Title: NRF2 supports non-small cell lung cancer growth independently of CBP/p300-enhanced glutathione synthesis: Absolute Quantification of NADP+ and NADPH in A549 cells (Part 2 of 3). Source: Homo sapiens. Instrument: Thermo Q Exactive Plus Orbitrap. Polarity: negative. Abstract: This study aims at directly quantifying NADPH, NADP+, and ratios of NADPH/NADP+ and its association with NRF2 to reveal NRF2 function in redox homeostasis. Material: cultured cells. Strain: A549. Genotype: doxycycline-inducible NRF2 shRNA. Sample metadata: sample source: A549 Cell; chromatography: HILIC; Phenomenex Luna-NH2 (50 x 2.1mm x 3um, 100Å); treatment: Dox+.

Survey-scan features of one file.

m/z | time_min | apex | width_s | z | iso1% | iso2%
154.942 | 5.87 | 1.4e5 | 7 | - | - | -
127.002 | 5.90 | 1.8e6 | 7 | - | - | -
175.043 | 5.91 | 9.9e5 | 4 | - | - | -
96.970 | 5.91 | 2.2e5 | 5 | - | - | -
76.970 | 5.91 | 3.1e5 | 2 | - | - | -
172.966 | 5.91 | 8.1e4 | 18 | - | - | -
82.954 | 5.93 | 2.2e5 | 9 | - | - | -
172.952 | 5.93 | 7.9e4 | 3 | - | - | -
156.944 | 5.94 | 1.2e6 | 4 | - | - | -
141.012 | 5.95 | 2.8e5 | 6 | - | - | -
94.981 | 5.96 | 1.1e6 | 6 | - | - | -
603.958 | 5.96 | 3.4e5 | 12 | 1 | 16 | -
76.970 | 5.96 | 3.3e5 | 2 | - | - | -
78.959 | 5.96 | 3.1e5 | 3 | - | - | -
549.953 | 5.96 | 1.3e5 | 13 | 1 | 14 | -
523.991 | 5.96 | 1.1e5 | 12 | - | - | -
587.980 | 5.96 | 8.6e4 | 8 | - | - | -
293.486 | 5.96 | 8.2e4 | 13 | - | - | -
155.947 | 5.96 | 1.7e6 | 6 | - | - | -
142.020 | 5.96 | 1.5e6 | 5 | - | - | -
175.043 | 5.96 | 1.0e6 | 4 | - | - | -
61.988 | 5.96 | 1.0e6 | 13 | - | - | -
301.475 | 5.96 | 6.3e5 | 11 | 1 | 4 | 3
527.971 | 5.96 | 6.2e5 | 12 | 1 | 12 | -
116.929 | 5.96 | 2.2e5 | 23 | - | - | -
375.996 | 5.96 | 1.4e5 | 61 | - | - | -
301.977 | 5.96 | 9.5e4 | 9 | 2 | 28 | -
134.048 | 5.96 | 9.2e4 | 14 | - | - | -
426.023 | 5.96 | 6.5e4 | 11 | - | - | -
132.982 | 5.97 | 4.6e5 | 9 | - | - | -
625.939 | 5.97 | 1.9e5 | 14 | 1 | 17 | -
521.008 | 5.97 | 6.5e4 | 12 | - | - | -
61.021 | 5.98 | 6.6e4 | 1 | - | - | -
172.951 | 5.98 | 9.8e4 | 10 | - | - | -
76.970 | 5.99 | 3.1e5 | 3 | - | - | -
68.996 | 6.00 | 1.4e5 | 22 | - | - | -
127.002 | 6.00 | 1.7e6 | 3 | - | - | -
141.012 | 6.00 | 3.0e5 | 7 | - | - | -
83.025 | 6.00 | 2.2e5 | 47 | - | - | -
78.959 | 6.01 | 3.0e5 | 3 | - | - | -
99.007 | 6.03 | 1.7e5 | 1 | - | - | -
61.021 | 6.03 | 7.7e4 | 3 | - | - | -
82.954 | 6.04 | 1.9e5 | 2 | - | - | -
142.020 | 6.05 | 1.5e6 | 2 | - | - | -
142.020 | 6.07 | 1.6e6 | 4 | - | - | -
78.959 | 6.07 | 2.6e5 | 11 | - | - | -
82.954 | 6.07 | 1.9e5 | 2 | - | - | -
94.981 | 6.08 | 1.1e6 | 2 | - | - | -
61.988 | 6.08 | 1.0e6 | 16 | - | - | -
155.947 | 6.09 | 1.7e6 | 4 | - | - | -
73.030 | 6.09 | 4.5e5 | 6 | - | - | -
172.966 | 6.09 | 7.5e4 | 21 | - | - | -
156.944 | 6.11 | 1.0e6 | 1 | - | - | -
96.970 | 6.11 | 2.2e5 | 10 | 1 | 6 | -
136.992 | 6.11 | 8.2e4 | 169 | - | - | -
155.947 | 6.12 | 1.7e6 | 3 | - | - | -
141.012 | 6.12 | 2.9e5 | 6 | - | - | -
172.951 | 6.12 | 8.6e4 | 13 | - | - | -
142.020 | 6.12 | 1.5e6 | 2 | - | - | -
76.970 | 6.12 | 3.0e5 | 1 | - | - | -
99.007 | 6.12 | 2.3e5 | 3 | - | - | -
127.002 | 6.13 | 1.8e6 | 7 | - | - | -
175.043 | 6.13 | 9.9e5 | 7 | - | - | -
132.982 | 6.13 | 3.6e5 | 2 | - | - | -
172.952 | 6.15 | 8.3e4 | 4 | - | - | -
175.043 | 6.16 | 1.0e6 | 3 | - | - | -
94.981 | 6.16 | 1.1e6 | 5 | - | - | -
420.092 | 6.16 | 1.3e5 | 19 | - | - | -
82.954 | 6.17 | 2.1e5 | 6 | - | - | -
127.002 | 6.17 | 1.9e6 | 5 | - | - | -
155.947 | 6.18 | 1.5e6 | 3 | - | - | -
76.970 | 6.19 | 3.1e5 | 3 | - | - | -
132.982 | 6.19 | 3.9e5 | 5 | 1 | 3 | -
60.017 | 6.21 | 1.7e6 | 1 | 1 | 3 | -
175.043 | 6.21 | 1.1e6 | 3 | - | - | -
76.970 | 6.21 | 3.0e5 | 2 | - | - | -
99.007 | 6.23 | 2.0e5 | 2 | - | - | -
78.959 | 6.24 | 2.1e5 | 8 | - | - | -
132.982 | 6.24 | 3.9e5 | 2 | - | - | -
60.020 | 6.24 | 6.7e4 | 5 | - | - | -
73.030 | 6.25 | 3.6e5 | 2 | - | - | -
61.989 | 6.25 | 9.5e5 | 1 | - | - | -
82.954 | 6.25 | 2.4e5 | 8 | - | - | -
175.043 | 6.27 | 9.7e5 | 2 | - | - | -
76.970 | 6.27 | 3.0e5 | 3 | - | - | -
99.007 | 6.29 | 1.9e5 | 3 | - | - | -
60.017 | 6.29 | 1.8e6 | 2 | 1 | 3 | -
172.951 | 6.29 | 8.7e4 | 11 | - | - | -
156.944 | 6.31 | 1.1e6 | 4 | - | - | -
175.043 | 6.31 | 9.3e5 | 1 | - | - | -
94.981 | 6.32 | 1.1e6 | 6 | - | - | -
132.982 | 6.32 | 4.3e5 | 5 | - | - | -
127.002 | 6.33 | 1.8e6 | 3 | - | - | -
156.944 | 6.34 | 1.0e6 | 3 | - | - | -
61.021 | 6.34 | 6.9e4 | 2 | - | - | -
175.043 | 6.36 | 1.0e6 | 2 | - | - | -
172.951 | 6.36 | 8.0e4 | 15 | - | - | -
141.012 | 6.37 | 3.0e5 | 7 | - | - | -
82.954 | 6.37 | 2.1e5 | 4 | - | - | -
78.959 | 6.37 | 1.9e5 | 2 | - | - | -
